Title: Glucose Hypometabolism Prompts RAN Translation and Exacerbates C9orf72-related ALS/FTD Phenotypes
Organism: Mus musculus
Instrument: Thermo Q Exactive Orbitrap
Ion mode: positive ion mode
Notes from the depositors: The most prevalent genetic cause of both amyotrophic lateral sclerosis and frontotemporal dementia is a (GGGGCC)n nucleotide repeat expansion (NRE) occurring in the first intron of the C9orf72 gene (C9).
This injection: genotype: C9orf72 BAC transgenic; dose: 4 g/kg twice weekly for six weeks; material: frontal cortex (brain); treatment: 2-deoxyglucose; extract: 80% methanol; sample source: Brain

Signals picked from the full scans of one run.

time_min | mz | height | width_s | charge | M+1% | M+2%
7.19 | 257.096 | 2.9e4 | 22 | - | - | -
7.19 | 206.160 | 2.7e4 | 8 | - | - | -
7.21 | 116.070 | 3.1e5 | 10 | - | - | -
7.21 | 130.049 | 3.0e5 | 5 | - | - | -
7.21 | 203.102 | 1.2e5 | 10 | - | - | -
7.21 | 271.144 | 7.8e4 | 10 | - | - | -
7.21 | 231.039 | 7.3e4 | 10 | - | - | -
7.21 | 180.106 | 4.7e4 | 9 | - | - | -
7.21 | 288.114 | 4.2e4 | 8 | - | - | -
7.21 | 246.130 | 4.1e4 | 8 | - | - | -
7.21 | 135.055 | 4.0e4 | 63 | - | - | -
7.21 | 122.547 | 3.6e4 | 14 | - | - | -
7.23 | 176.128 | 1.7e5 | 11 | - | - | -
7.23 | 430.155 | 9.0e4 | 14 | - | - | -
7.23 | 164.091 | 5.8e4 | 14 | - | - | -
7.23 | 215.062 | 2.8e4 | 9 | - | - | -
7.23 | 363.103 | 2.8e4 | 5 | - | - | -
7.23 | 261.155 | 2.6e4 | 5 | - | - | -
7.23 | 214.144 | 2.5e4 | 41 | - | - | -
7.25 | 145.071 | 1.9e5 | 5 | - | - | -
7.25 | 139.017 | 8.9e4 | 64 | - | - | -
7.25 | 84.044 | 6.5e4 | 17 | - | - | -
7.25 | 272.065 | 5.5e4 | 13 | - | - | -
7.25 | 225.084 | 4.0e4 | 10 | - | - | -
7.25 | 163.073 | 3.0e4 | 13 | - | - | -
7.25 | 155.033 | 2.6e4 | 5 | - | - | -
7.27 | 145.049 | 1.3e5 | 13 | - | - | -
7.27 | 390.136 | 1.2e5 | 13 | 1 | 18 | -
7.27 | 294.140 | 9.1e4 | 9 | - | - | -
7.27 | 313.042 | 4.5e4 | 8 | - | - | -
7.27 | 368.154 | 4.0e4 | 11 | - | - | -
7.27 | 117.074 | 2.8e4 | 11 | - | - | -
7.27 | 165.136 | 2.7e4 | 31 | - | - | -
7.27 | 142.049 | 2.6e4 | 66 | - | - | -
7.29 | 130.050 | 4.6e5 | 9 | 1 | 6 | -
7.29 | 127.086 | 1.8e5 | 18 | - | - | -
7.29 | 135.091 | 1.0e5 | 23 | - | - | -
7.29 | 227.138 | 8.2e4 | 45 | - | - | -
7.29 | 426.207 | 8.1e4 | 11 | - | - | -
7.31 | 196.107 | 3.2e5 | 10 | 1 | 8 | -
7.31 | 730.164 | 1.3e5 | 11 | 1 | 33 | -
7.31 | 317.128 | 8.8e4 | 9 | - | - | -
7.31 | 178.086 | 8.6e4 | 12 | - | - | -
7.31 | 270.147 | 8.2e4 | 43 | - | - | -
7.31 | 206.039 | 8.2e4 | 10 | - | - | -
7.31 | 125.107 | 5.9e4 | 59 | - | - | -
7.31 | 453.144 | 5.6e4 | 9 | - | - | -
7.31 | 137.065 | 4.8e4 | 91 | - | - | -
7.31 | 139.052 | 4.8e4 | 9 | - | - | -
7.31 | 226.143 | 4.4e4 | 32 | - | - | -
7.31 | 207.158 | 4.2e4 | 71 | - | - | -
7.31 | 348.169 | 2.8e4 | 12 | - | - | -
7.31 | 83.062 | 2.8e4 | 17 | - | - | -
7.31 | 758.218 | 2.7e4 | 16 | - | - | -
7.31 | 115.123 | 2.5e4 | 52 | - | - | -
7.31 | 234.169 | 2.4e4 | 28 | - | - | -
7.33 | 145.072 | 4.6e5 | 9 | 1 | 4 | -
7.33 | 164.107 | 1.8e5 | 19 | - | - | -
7.33 | 112.050 | 1.1e5 | 5 | - | - | -
7.33 | 163.082 | 1.0e5 | 12 | - | - | -
7.33 | 216.079 | 5.2e4 | 47 | - | - | -
7.33 | 322.186 | 3.9e4 | 23 | - | - | -
7.33 | 186.061 | 3.6e4 | 10 | - | - | -
7.33 | 290.053 | 2.5e4 | 8 | - | - | -
7.35 | 201.038 | 1.7e5 | 10 | - | - | -
7.35 | 130.122 | 6.7e4 | 39 | - | - | -
7.35 | 116.045 | 5.0e4 | 10 | - | - | -
7.35 | 127.050 | 4.3e4 | 86 | - | - | -
7.35 | 170.081 | 3.4e4 | 23 | - | - | -
7.35 | 205.104 | 3.0e4 | 8 | - | - | -
7.35 | 100.039 | 2.7e4 | 50 | - | - | -
7.35 | 205.118 | 2.5e4 | 21 | - | - | -
7.38 | 146.018 | 4.5e4 | 35 | - | - | -
7.38 | 126.091 | 4.1e4 | 66 | - | - | -
7.38 | 322.909 | 3.5e4 | 28 | - | - | -
7.38 | 275.159 | 3.1e4 | 12 | - | - | -
7.40 | 128.953 | 1.5e5 | 31 | - | - | -
7.40 | 144.927 | 4.3e4 | 35 | - | - | -
7.40 | 300.121 | 2.7e4 | 17 | - | - | -
7.42 | 146.081 | 6.1e4 | 47 | - | - | -
7.42 | 206.027 | 4.2e4 | 33 | - | - | -
7.42 | 304.007 | 2.5e4 | 15 | - | - | -
7.44 | 258.107 | 3.3e5 | 15 | 1 | 9 | -
7.44 | 90.091 | 2.5e5 | 17 | - | - | -
7.44 | 262.981 | 5.9e4 | 28 | - | - | -
7.44 | 316.222 | 5.8e4 | 12 | - | - | -
7.44 | 162.008 | 4.2e4 | 32 | - | - | -
7.44 | 247.003 | 2.6e4 | 10 | - | - | -
7.46 | 277.136 | 1.5e5 | 15 | - | - | -
7.46 | 126.066 | 1.5e5 | 19 | - | - | -
7.46 | 365.126 | 1.2e5 | 13 | 1 | 17 | -
7.48 | 299.117 | 3.6e5 | 19 | - | - | -
7.48 | 163.139 | 2.5e4 | 10 | - | - | -
7.48 | 186.112 | 2.4e4 | 19 | - | - | -
7.48 | 246.144 | 2.4e4 | 17 | - | - | -
7.48 | 209.138 | 2.4e4 | 23 | - | - | -
7.48 | 208.127 | 2.3e4 | 18 | - | - | -
7.51 | 222.096 | 8.1e4 | 28 | - | - | -
7.51 | 88.112 | 8.0e4 | 32 | - | - | -
7.51 | 194.102 | 7.9e4 | 47 | - | - | -
7.51 | 142.063 | 5.8e4 | 10 | - | - | -
7.51 | 348.076 | 3.6e4 | 12 | - | - | -
7.51 | 315.091 | 3.4e4 | 17 | - | - | -
7.51 | 130.061 | 2.9e4 | 14 | - | - | -
7.51 | 245.082 | 2.6e4 | 8 | - | - | -
7.51 | 87.044 | 2.4e4 | 29 | - | - | -
7.51 | 376.156 | 2.3e4 | 14 | - | - | -
7.53 | 302.145 | 4.1e5 | 13 | 1 | 16 | -
7.53 | 148.133 | 1.3e5 | 24 | - | - | -
7.53 | 136.087 | 9.0e4 | 12 | - | - | -
7.53 | 144.080 | 6.0e4 | 15 | - | - | -
7.53 | 199.118 | 4.3e4 | 9 | - | - | -
7.53 | 204.133 | 3.9e4 | 15 | - | - | -
7.53 | 96.063 | 3.8e4 | 60 | - | - | -
7.53 | 153.077 | 3.3e4 | 19 | - | - | -
7.53 | 232.169 | 2.4e4 | 24 | - | - | -
7.55 | 246.078 | 7.2e4 | 12 | - | - | -
7.55 | 150.050 | 5.7e4 | 13 | - | - | -
7.55 | 357.150 | 4.5e4 | 13 | - | - | -
7.55 | 132.080 | 3.7e4 | 10 | - | - | -
7.55 | 509.159 | 2.9e4 | 6 | - | - | -
7.55 | 348.065 | 2.5e4 | 9 | - | - | -
7.57 | 282.048 | 1.6e5 | 10 | - | - | -
7.57 | 146.060 | 9.8e4 | 15 | - | - | -
7.57 | 249.060 | 8.7e4 | 14 | - | - | -
7.57 | 159.091 | 5.8e4 | 15 | - | - | -
7.57 | 118.065 | 5.4e4 | 17 | - | - | -
7.57 | 385.254 | 5.3e4 | 15 | - | - | -
7.57 | 162.112 | 4.6e4 | 44 | - | - | -
7.57 | 218.033 | 3.7e4 | 56 | - | - | -
7.57 | 113.047 | 3.5e4 | 14 | - | - | -
7.57 | 512.171 | 3.5e4 | 10 | - | - | -
7.57 | 285.105 | 3.3e4 | 10 | - | - | -
7.57 | 228.068 | 2.6e4 | 6 | - | - | -
7.57 | 260.052 | 2.5e4 | 6 | - | - | -
7.57 | 405.198 | 2.5e4 | 12 | - | - | -
7.57 | 170.059 | 2.4e4 | 12 | - | - | -
7.59 | 189.073 | 3.8e5 | 10 | - | - | -
7.59 | 158.081 | 2.5e5 | 12 | 1 | 8 | -
7.59 | 199.038 | 1.4e5 | 136 | - | - | -
7.59 | 245.089 | 5.9e4 | 14 | - | - | -
7.59 | 455.179 | 5.9e4 | 12 | - | - | -
7.59 | 139.094 | 5.6e4 | 18 | - | - | -
7.59 | 208.063 | 4.6e4 | 9 | - | - | -
7.59 | 270.057 | 3.9e4 | 9 | - | - | -
7.59 | 122.060 | 3.7e4 | 61 | - | - | -
7.59 | 217.068 | 3.4e4 | 5 | - | - | -
7.59 | 196.003 | 3.1e4 | 37 | - | - | -
7.59 | 235.080 | 2.9e4 | 10 | - | - | -
7.59 | 122.547 | 2.8e4 | 15 | - | - | -
7.59 | 217.153 | 2.7e4 | 19 | - | - | -
7.59 | 265.058 | 2.7e4 | 12 | - | - | -
7.61 | 104.052 | 3.8e5 | 10 | - | - | -
7.61 | 188.127 | 2.0e5 | 14 | - | - | -
7.61 | 151.057 | 1.1e5 | 10 | - | - | -
7.61 | 224.112 | 1.1e5 | 13 | - | - | -
7.61 | 134.035 | 8.0e4 | 12 | - | - | -
7.61 | 135.027 | 7.4e4 | 12 | - | - | -
7.61 | 175.107 | 6.0e4 | 14 | - | - | -
7.61 | 156.076 | 5.4e4 | 29 | - | - | -
7.61 | 151.055 | 5.2e4 | 14 | - | - | -
7.61 | 311.034 | 4.7e4 | 12 | - | - | -
7.61 | 289.052 | 4.1e4 | 10 | - | - | -
7.61 | 239.102 | 3.6e4 | 10 | - | - | -
7.61 | 217.118 | 3.1e4 | 9 | - | - | -
7.61 | 232.048 | 3.1e4 | 12 | - | - | -
7.61 | 393.296 | 2.5e4 | 27 | - | - | -
7.63 | 194.022 | 1.2e5 | 10 | - | - | -
7.63 | 173.078 | 4.3e4 | 34 | - | - | -
7.63 | 132.065 | 4.3e4 | 69 | - | - | -
7.63 | 117.065 | 3.3e4 | 45 | - | - | -
7.63 | 207.080 | 2.5e4 | 14 | - | - | -
7.65 | 195.122 | 1.7e5 | 60 | - | - | -
7.65 | 150.112 | 1.3e5 | 13 | - | - | -
7.65 | 191.084 | 4.8e4 | 13 | - | - | -
7.65 | 179.994 | 3.9e4 | 32 | - | - | -
7.65 | 145.133 | 3.3e4 | 42 | - | - | -
7.65 | 138.066 | 2.8e4 | 28 | - | - | -
7.65 | 140.081 | 2.8e4 | 39 | - | - | -
7.65 | 160.107 | 2.4e4 | 8 | - | - | -
7.68 | 448.188 | 6.1e4 | 8 | - | - | -
7.70 | 283.139 | 1.5e5 | 13 | 1 | 21 | -
7.70 | 168.065 | 1.1e5 | 27 | - | - | -
7.70 | 227.069 | 7.6e4 | 9 | - | - | -
7.70 | 208.132 | 4.9e4 | 50 | - | - | -
7.70 | 181.096 | 4.1e4 | 37 | - | - | -
7.70 | 165.102 | 4.1e4 | 41 | - | - | -
7.70 | 189.123 | 3.2e4 | 11 | - | - | -
7.70 | 234.169 | 2.9e4 | 32 | - | - | -
7.70 | 139.122 | 2.8e4 | 69 | - | - | -
7.70 | 230.157 | 2.6e4 | 57 | - | - | -
7.70 | 684.200 | 2.6e4 | 31 | - | - | -
7.72 | 309.137 | 7.4e4 | 23 | - | - | -
7.72 | 212.148 | 5.8e4 | 53 | - | - | -
7.72 | 193.143 | 5.6e4 | 66 | - | - | -
7.72 | 153.102 | 4.5e4 | 51 | - | - | -
7.72 | 219.079 | 3.2e4 | 18 | - | - | -
7.72 | 180.032 | 3.1e4 | 9 | - | - | -
7.72 | 178.107 | 2.3e4 | 11 | - | - | -
7.74 | 262.175 | 1.0e5 | 11 | - | - | -
